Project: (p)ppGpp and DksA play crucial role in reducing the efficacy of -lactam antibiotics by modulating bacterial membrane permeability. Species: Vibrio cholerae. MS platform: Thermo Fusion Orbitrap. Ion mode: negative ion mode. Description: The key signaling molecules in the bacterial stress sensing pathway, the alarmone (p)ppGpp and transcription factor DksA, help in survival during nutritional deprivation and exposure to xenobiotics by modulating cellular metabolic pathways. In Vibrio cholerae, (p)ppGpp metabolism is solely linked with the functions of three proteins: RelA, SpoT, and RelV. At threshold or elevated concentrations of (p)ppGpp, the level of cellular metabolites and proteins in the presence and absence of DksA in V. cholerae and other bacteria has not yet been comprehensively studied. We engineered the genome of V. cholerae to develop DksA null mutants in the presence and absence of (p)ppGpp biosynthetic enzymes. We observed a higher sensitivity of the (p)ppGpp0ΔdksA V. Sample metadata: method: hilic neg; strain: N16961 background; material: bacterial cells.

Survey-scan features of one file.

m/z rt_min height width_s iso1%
264.9136 7.70 5.4e3 76 -
171.0063 7.70 5.3e3 64 -
176.8433 7.73 1.8e4 342 -
270.9161 7.73 1.2e4 303 -
212.8741 7.73 8.9e3 85 -
392.8544 7.73 7.8e3 39 -
312.8435 7.73 5.9e3 57 -
470.8414 7.73 5.6e3 39 -
428.8490 7.73 4.7e3 53 -
254.8848 7.76 2.9e4 328 -
78.9589 7.76 1.3e4 80 -
115.0035 7.76 1.2e4 89 -
556.8864 7.76 9.0e3 28 -
154.9750 7.76 7.2e3 51 -
490.8315 7.76 7.1e3 57 -
654.8636 7.76 6.0e3 66 -
157.0516 7.76 5.6e3 60 -
354.8411 7.76 5.2e3 55 -
474.8000 7.76 4.9e3 25 -
122.0358 7.76 4.7e3 14 -
134.0471 7.79 3.5e4 32 -
241.2174 7.79 1.3e4 355 -
246.8716 7.79 7.4e3 227 -
376.9063 7.82 2.6e4 335 -
180.8398 7.82 9.1e3 12 -
282.2522 7.82 8.7e3 133 -
328.8747 7.82 6.6e3 64 -
354.9166 7.82 5.4e3 37 -
670.7543 7.82 4.9e3 16 -
312.9269 7.82 4.7e3 27 -
259.0226 7.85 2.3e4 71 -
352.8619 7.85 2.3e4 461 -
450.8963 7.85 9.6e3 34 -
314.9059 7.85 8.4e3 57 -
436.8624 7.85 7.4e3 32 -
103.0399 7.85 5.2e3 28 -
572.7771 7.85 5.1e3 48 -
410.8264 7.85 4.7e3 18 -
147.0298 7.85 4.6e3 43 -
378.8856 7.88 6.6e3 168 -
136.9226 7.88 5.4e3 55 -
130.0508 7.88 5.1e3 23 -
155.0461 7.88 4.9e3 12 -
476.8814 7.88 4.8e3 27 -
108.9018 7.91 3.9e4 21 -
368.8931 7.91 1.4e4 489 -
178.8404 7.91 1.2e4 152 -
135.8946 7.91 7.4e3 105 -
376.9448 7.94 9.1e3 27 -
416.8413 7.94 8.1e3 138 -
375.2485 7.94 5.3e3 51 -
242.9855 7.94 4.8e3 34 -
392.9378 7.97 1.3e4 74 -
608.7722 7.97 6.2e3 41 -
606.7752 7.97 5.0e3 27 -
154.0621 8.00 1.4e4 90 -
388.8384 8.00 7.6e3 64 -
630.8193 8.00 7.1e3 71 -
378.9044 8.00 6.7e3 32 -
420.2506 8.00 4.9e3 34 -
476.8627 8.00 4.7e3 43 -
236.9714 8.03 5.3e3 53 -
194.9466 8.06 1.4e4 140 -
230.8403 8.06 9.7e3 167 -
375.2754 8.06 7.9e3 96 -
218.0065 8.06 5.1e3 37 -
406.9495 8.06 4.7e3 76 -
514.8184 8.09 5.7e3 195 -
229.0120 8.09 5.4e3 43 -
88.0402 8.11 1.6e4 751 -
134.0174 8.11 6.6e3 35 -
588.8086 8.11 5.1e3 48 -
248.8688 8.14 5.3e3 94 -
134.8945 8.17 4.2e4 74 -
432.8728 8.17 8.1e3 103 -
290.8613 8.17 7.9e3 92 -
191.0197 8.17 6.8e3 90 -
564.7639 8.17 4.9e3 46 -
410.8201 8.17 4.8e3 64 -
232.8374 8.20 8.4e3 58 -
468.8678 8.20 6.2e3 426 -
120.0565 8.20 4.7e3 34 -
474.8834 8.23 1.3e4 284 -
330.8797 8.23 8.5e3 117 -
370.8907 8.23 7.0e3 426 -
272.9135 8.23 6.1e3 357 -
326.1108 8.23 6.0e3 113 -
271.2280 8.23 5.1e3 28 -
403.3067 8.23 5.0e3 39 -
111.0086 8.23 5.0e3 101 -
134.0471 8.26 3.5e4 34 -
177.0920 8.26 5.4e3 74 -
292.9239 8.26 4.9e3 41 -
318.8644 8.29 7.4e3 58 -
428.8568 8.29 6.5e3 151 -
158.1266 8.29 5.4e3 51 -
120.9276 8.32 4.9e3 69 -
247.1705 8.35 1.7e4 294 -
346.8460 8.35 7.3e3 300 -
322.8014 8.35 6.0e3 145 -
